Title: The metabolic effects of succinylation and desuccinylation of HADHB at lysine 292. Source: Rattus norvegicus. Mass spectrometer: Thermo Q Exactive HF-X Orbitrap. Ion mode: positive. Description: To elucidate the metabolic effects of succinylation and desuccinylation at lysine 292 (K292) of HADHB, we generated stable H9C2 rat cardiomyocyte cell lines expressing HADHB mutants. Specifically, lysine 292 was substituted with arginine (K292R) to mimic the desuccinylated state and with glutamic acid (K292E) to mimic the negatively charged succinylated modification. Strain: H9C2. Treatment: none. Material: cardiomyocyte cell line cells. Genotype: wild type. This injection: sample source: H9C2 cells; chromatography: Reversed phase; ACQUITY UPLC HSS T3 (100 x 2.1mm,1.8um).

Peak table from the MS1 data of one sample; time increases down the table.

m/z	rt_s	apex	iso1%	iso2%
85.0891	214	1.1e6	-	-
292.1014	214	1.1e6	-	-
146.9802	214	1.0e6	-	-
171.1377	214	9.9e5	-	-
755.8527	214	3.2e6	95	-
518.6284	214	2.1e6	67	-
202.0897	214	2.0e6	-	-
307.1114	214	1.4e6	-	-
416.0943	214	1.4e6	-	-
155.1181	214	1.3e6	-	-
544.1085	214	1.1e6	-	-
453.3426	215	2.1e6	-	-
359.1343	215	1.5e6	-	-
130.4923	215	9.3e5	-	-
292.1212	215	8.3e5	-	-
621.5733	216	4.3e6	-	-
621.8222	216	2.4e6	-	-
669.7632	216	2.4e6	-	-
669.9664	216	1.9e6	-	-
127.0756	216	1.5e6	-	-
302.0839	216	1.4e6	-	-
552.5090	216	1.3e6	-	-
618.3249	216	1.3e6	-	-
133.1056	216	1.2e6	-	-
85.0289	216	8.7e5	-	-
621.6970	217	2.9e6	-	-
608.3864	217	1.7e6	-	-
257.1028	217	1.4e6	-	-
611.1827	217	1.1e6	-	-
211.1441	217	1.1e6	-	-
277.1297	217	8.8e5	-	-
94.0658	218	8.4e6	-	-
255.1207	218	2.0e6	-	-
798.4259	218	1.7e6	-	-
588.3174	218	1.4e6	-	-
709.0438	218	1.4e6	126	-
618.0779	218	1.4e6	-	-
118.0472	218	1.3e6	-	-
537.1657	218	9.7e5	-	-
129.0558	218	9.1e5	-	-
99.5317	218	8.5e5	-	-
625.1063	218	4.0e6	-	-
624.7057	218	3.5e6	-	-
186.1365	218	2.9e6	-	-
614.3239	218	1.5e6	-	-
98.0606	218	1.3e6	-	-
132.0658	218	1.1e6	-	-
561.3051	218	1.1e6	-	-
576.3032	218	9.5e5	-	-
125.0600	218	9.3e5	-	-
621.4484	219	5.2e6	-	-
624.9051	219	4.5e6	-	-
734.3909	219	2.8e6	85	-
521.2958	219	2.7e6	61	-
625.3066	219	2.6e6	-	-
588.5238	219	2.2e6	-	-
238.1079	219	1.6e6	-	-
564.7755	219	1.4e6	-	-
209.1159	219	1.2e6	-	-
137.0599	219	1.1e6	-	-
319.1325	219	9.6e5	-	-
436.1738	220	8.5e6	20	-
481.1774	220	3.7e6	25	-
709.7935	220	3.1e6	-	-
625.5012	220	1.9e6	-	-
588.7231	220	1.5e6	-	-
303.1743	220	1.5e6	-	-
617.9459	221	1.9e6	-	-
841.9270	221	1.2e6	106	-
588.9229	221	9.8e5	-	-
120.9663	221	9.3e5	-	-
172.1333	221	6.5e6	-	-
374.1705	221	1.9e6	-	-
621.9474	221	1.4e6	-	-
127.1117	222	2.3e6	-	-
855.4362	222	1.6e6	79	-
583.5523	222	1.6e6	-	-
628.3406	222	1.4e6	-	-
621.5654	223	3.4e6	-	-
714.6177	223	1.8e6	-	-
153.0547	223	1.6e6	-	-
583.3023	223	1.5e6	-	-
344.1597	223	1.4e6	-	-
552.3977	223	1.2e6	-	-
142.9482	223	8.3e5	-	-
194.1163	224	3.2e6	-	-
257.1313	224	2.1e6	-	-
345.1185	224	1.4e6	-	-
573.2043	224	1.0e6	-	-
172.9566	224	9.3e5	-	-
313.1617	224	8.9e5	-	-
628.1965	224	1.5e6	-	-
600.3249	224	1.3e6	-	-
234.9569	224	1.2e6	-	-
182.1907	224	8.5e5	-	-
84.0812	225	7.3e6	-	-
621.4395	225	4.3e6	-	-
478.1850	225	1.3e6	-	-
643.3395	225	1.2e6	-	-
83.0665	225	9.6e5	-	-
173.1170	225	8.6e5	-	-
676.9568	226	2.6e6	-	-
516.1712	226	1.6e6	-	-
623.3326	226	1.1e6	-	-
271.1155	226	9.2e5	-	-
440.1471	227	7.5e6	24	-
203.1392	227	6.9e6	-	-
804.9336	227	4.4e6	-	-
805.6779	227	1.7e6	-	-
527.1452	227	1.5e6	-	-
676.7579	227	1.3e6	-	-
594.3227	227	1.3e6	-	-
805.1790	227	3.8e6	-	-
804.6872	227	2.3e6	-	-
805.4322	227	2.1e6	-	-
677.3572	227	1.7e6	-	-
230.0847	227	9.2e5	-	-
555.7294	227	8.5e5	-	-
636.6050	228	5.0e6	-	-
515.1717	228	5.0e6	-	-
604.3070	228	4.0e6	37	-
604.0599	228	3.2e6	70	-
677.1556	228	2.2e6	-	-
637.1051	228	1.8e6	-	-
276.1274	228	1.6e6	-	-
878.8008	228	1.5e6	222	-
206.0813	228	1.4e6	-	-
558.3008	228	1.3e6	-	-
176.0708	228	9.8e5	-	-
83.0667	228	9.1e5	-	-
454.1629	228	8.9e5	-	-
169.0857	229	2.4e6	-	-
218.9845	229	8.3e5	-	-
737.0786	230	8.6e6	128	-
621.4444	230	3.3e6	-	-
109.0652	230	3.2e6	-	-
636.3553	230	3.1e6	127	-
369.1877	230	1.9e6	-	-
527.0011	230	1.2e6	-	-
187.0455	230	2.1e6	-	-
377.1444	230	1.6e6	-	-
690.6226	230	1.5e6	103	-
195.1014	230	8.8e5	-	-
710.3621	231	1.5e6	-	-
719.3600	231	1.2e6	-	-
575.2866	231	1.1e6	-	-
85.0653	231	8.3e5	-	-
290.1427	232	5.0e6	-	-
183.1018	232	2.8e6	-	-
205.0849	232	2.5e6	-	-
339.0954	232	2.1e6	-	-
221.1152	232	1.9e6	-	-
213.9827	232	8.7e5	-	-
835.7870	233	4.6e6	155	-
165.0911	233	3.0e6	-	-
111.0806	233	8.0e6	-	-
153.0912	233	3.9e6	-	-
796.3957	233	2.1e6	-	-
147.0308	233	9.7e5	-	-
681.3539	233	8.9e5	-	-
147.0807	233	8.3e5	-	-
410.1372	234	5.5e6	19	-
188.1281	234	2.8e6	-	-
490.9955	234	1.9e6	-	-
193.0839	234	1.4e6	-	-
93.0704	234	1.3e6	-	-
145.0647	234	1.0e6	-	-
171.1016	235	3.1e6	-	-
617.8218	235	1.1e6	-	-
309.1583	236	3.2e6	-	-
273.1673	236	2.3e6	-	-
208.1696	236	2.1e6	-	-
251.1857	236	2.0e6	-	-
267.5356	236	1.3e6	-	-
721.3724	236	1.1e6	-	-
88.7672	236	9.7e5	-	-
124.0394	236	8.3e5	-	-
128.0530	236	7.7e6	10	-
326.1052	236	4.7e6	-	-
246.0210	236	3.0e6	-	-
125.0960	236	3.0e6	-	-
683.3631	236	1.5e6	-	-
88.7640	236	1.5e6	-	-
491.1359	236	1.2e6	-	-
238.0355	236	1.2e6	-	-
77.5310	236	1.1e6	-	-
247.0409	236	1.1e6	-	-
251.0002	236	9.4e5	-	-
159.0919	236	8.5e5	-	-
174.0586	237	8.6e6	-	-
77.2800	237	7.5e6	-	-
352.1335	237	7.2e6	-	-
263.1210	237	4.6e6	19	-
77.2829	237	4.5e6	-	-
682.7581	237	3.2e6	-	-
617.2457	237	3.0e6	31	-
347.0826	237	2.0e6	-	-
177.1025	237	1.6e6	-	-
532.1426	237	1.5e6	-	-
611.1827	237	1.2e6	-	-
111.5413	237	9.5e5	-	-
292.1007	237	9.0e5	-	-
131.0856	238	3.9e6	-	-
572.3244	238	3.0e6	-	-
396.1484	238	2.4e6	-	-
490.7083	238	2.3e6	-	-
621.6980	238	2.1e6	-	-
172.0425	238	2.1e6	-	-
490.8500	238	2.0e6	-	-
683.1618	238	1.1e6	-	-
313.2356	238	8.3e5	-	-
669.3349	239	3.6e6	68	-
434.1958	239	2.6e6	-	-
682.9606	239	1.9e6	-	-
258.5493	239	1.4e6	-	-
572.6596	239	1.4e6	-	-
299.1491	239	3.2e6	-	-
572.4908	239	3.0e6	-	-
346.1863	239	1.3e6	-	-
527.1441	239	9.9e5	-	-
454.1626	240	1.7e6	-	-
361.1383	240	1.2e6	-	-
246.1704	241	1.8e6	-	-
377.0459	241	1.8e6	-	-
788.6708	241	1.6e6	-	-
789.2416	241	1.6e6	-	-
788.9566	241	1.6e6	-	-
271.1155	241	1.3e6	-	-
355.1054	241	1.2e6	-	-
202.1437	241	8.4e5	-	-
315.1079	242	1.0e7	15	-
217.1064	242	6.6e6	-	-
239.0895	242	5.0e6	-	-
151.1118	242	2.6e6	-	-
789.0992	242	2.1e6	-	-
572.1595	242	1.5e6	-	-
236.0781	242	1.1e6	-	-
211.1333	242	3.3e6	-	-
251.1262	242	2.8e6	-	-
135.0807	242	2.2e6	-	-
788.8145	242	1.7e6	-	-
234.1336	242	1.6e6	-	-
690.7194	242	1.4e6	-	-
329.1562	242	1.4e6	-	-
229.1426	242	1.2e6	-	-
358.2046	242	1.1e6	-	-
604.2196	242	1.1e6	-	-
209.1158	242	9.7e5	-	-
690.5921	243	1.9e6	-	-
234.1489	243	1.8e6	-	-
321.1308	243	1.6e6	-	-
690.4663	243	1.6e6	-	-
114.0736	243	1.0e6	-	-
684.1980	243	9.3e5	-	-
317.1892	244	5.1e6	-	-
883.3925	244	2.8e6	-	-
270.1496	244	1.4e6	-	-
933.4548	244	1.2e6	-	-
617.9454	244	1.1e6	-	-
777.8936	244	2.0e6	-	-
247.1108	244	1.6e6	-	-
621.0675	244	1.6e6	-	-
271.1517	244	9.2e5	-	-
234.9569	244	8.6e5	-	-
208.9922	245	1.3e6	-	-
682.7019	245	1.1e6	-	-
324.9685	245	1.0e6	-	-
621.8223	245	9.9e5	-	-
237.1470	245	9.4e5	-	-
302.9875	246	8.2e6	15	-
234.9989	246	4.6e6	-	-
777.7292	246	1.5e6	-	-
201.0066	246	1.4e6	-	-
256.1341	246	1.0e6	-	-
710.3622	246	9.9e5	-	-
267.1577	246	8.9e5	-	-
287.1133	247	3.5e6	-	-
242.1544	247	1.7e6	-	-
177.0117	247	1.6e6	-	-
174.1856	248	2.2e6	-	-
191.0551	248	2.1e6	-	-
265.0699	248	1.5e6	-	-
242.0579	248	1.5e6	-	-
202.5608	248	1.4e6	-	-
154.0423	248	1.0e6	-	-
149.0450	248	6.0e6	-	-
197.1177	248	4.8e6	-	-
167.0554	248	3.7e6	-	-
192.0508	248	2.7e6	-	-
549.0474	249	3.3e6	-	-
730.7200	249	2.1e6	115	-
251.1028	249	1.9e6	-	-
548.2957	250	9.2e6	83	-
282.1522	250	5.9e6	18	-
300.1626	250	4.9e6	-	-
179.1067	250	1.7e6	-	-
178.1027	250	1.5e6	-	-
353.2141	250	1.1e6	-	-
313.1616	251	4.1e6	-	-
141.0913	251	2.9e6	-	-
264.0469	251	2.4e6	-	-
410.1408	251	2.1e6	-	-
270.1502	251	1.6e6	-	-
587.8125	251	1.3e6	-	-
588.0647	251	1.1e6	-	-
273.1685	251	1.0e6	-	-
562.8005	251	3.2e6	37	-
714.8958	251	1.3e6	-	-
274.1644	251	1.2e6	-	-
709.6411	251	1.1e6	-	-
80.9484	251	9.7e5	-	-
488.1529	252	3.7e6	26	-
478.1090	252	2.5e6	-	-
335.1062	252	2.4e6	-	-
172.0392	252	2.3e6	-	-
146.0602	252	2.2e6	-	-
173.0706	252	2.0e6	-	-
262.2370	252	1.7e6	-	-
140.0684	252	1.5e6	-	-
266.0480	252	1.4e6	-	-
248.0761	252	1.3e6	-	-
128.0756	252	9.8e5	-	-
124.0394	252	8.9e5	-	-
83.0862	252	8.8e5	-	-
352.2112	253	5.1e6	-	-
160.0429	253	3.9e6	-	-
562.5495	253	3.1e6	84	-
241.2030	253	2.5e6	29	-
166.0321	253	2.4e6	-	-
353.0472	253	2.2e6	-	-
110.0651	253	2.1e6	-	-
835.1504	253	1.9e6	-	-
114.0377	253	1.7e6	-	-
297.0908	253	1.5e6	-	-
682.7018	253	8.7e5	-	-
180.1592	253	8.9e6	9	-
107.0708	253	5.6e6	-	-
192.1025	253	3.2e6	-	-
835.2584	253	2.1e6	-	-
659.7437	253	2.0e6	-	-
136.1122	253	8.6e5	-	-
186.1181	254	2.9e6	-	-
89.0601	254	2.8e6	-	-
731.2067	254	1.5e6	-	-
201.0890	254	1.2e6	-	-
279.1217	254	1.2e6	-	-
111.5413	254	8.7e5	-	-
234.2066	255	4.0e6	-	-
714.5573	255	2.2e6	-	-
731.3765	255	1.9e6	-	-
177.1118	255	1.8e6	-	-
659.6721	255	1.7e6	-	-
126.0219	255	1.1e6	-	-
659.8260	256	2.6e6	-	-
714.7214	256	2.4e6	-	-
216.1956	256	1.5e6	-	-
779.6067	256	1.4e6	-	-
881.6043	256	8.9e5	-	-
304.1573	257	8.3e6	18	-
278.9890	257	1.7e6	-	-
659.9807	257	1.3e6	-	-
730.8787	257	9.3e5	-	-
218.9846	257	8.3e5	-	-
716.7056	257	2.0e6	-	-
119.0492	257	1.8e6	-	-
170.1177	257	9.3e5	-	-
307.1111	258	1.9e6	-	-
183.1381	258	1.5e6	-	-
714.4744	258	1.2e6	139	-
225.0424	259	3.3e6	-	-
716.8702	259	1.5e6	-	-
223.1311	259	1.2e6	-	-
180.0806	259	1.0e6	-	-
709.7932	259	9.9e5	-	-
557.9874	259	2.6e6	111	-
150.0910	260	3.7e6	-	-
163.1123	260	1.5e6	-	-
257.1362	260	1.4e6	-	-
253.1420	260	1.0e6	-	-
213.1483	260	9.8e5	-	-
244.1546	261	9.1e5	-	-
246.1703	261	8.8e5	-	-
601.0036	261	8.4e5	121	-
305.2221	262	2.0e6	-	-
209.0380	262	1.6e6	-	-
267.1202	262	1.3e6	-	-
237.1483	262	9.3e5	-	-
448.2109	263	2.4e6	-	-
262.1646	263	1.5e6	-	-
358.1423	263	1.5e6	-	-
96.9224	263	1.0e6	-	-
214.9943	263	9.6e5	-	-
216.1597	263	3.1e6	-	-
198.1485	263	2.3e6	-	-
260.1640	263	2.1e6	-	-
170.1541	263	9.0e5	-	-
83.0666	263	8.6e5	-	-
304.1345	264	1.5e6	-	-
177.1271	264	1.1e6	-	-
96.0449	264	9.2e5	-	-
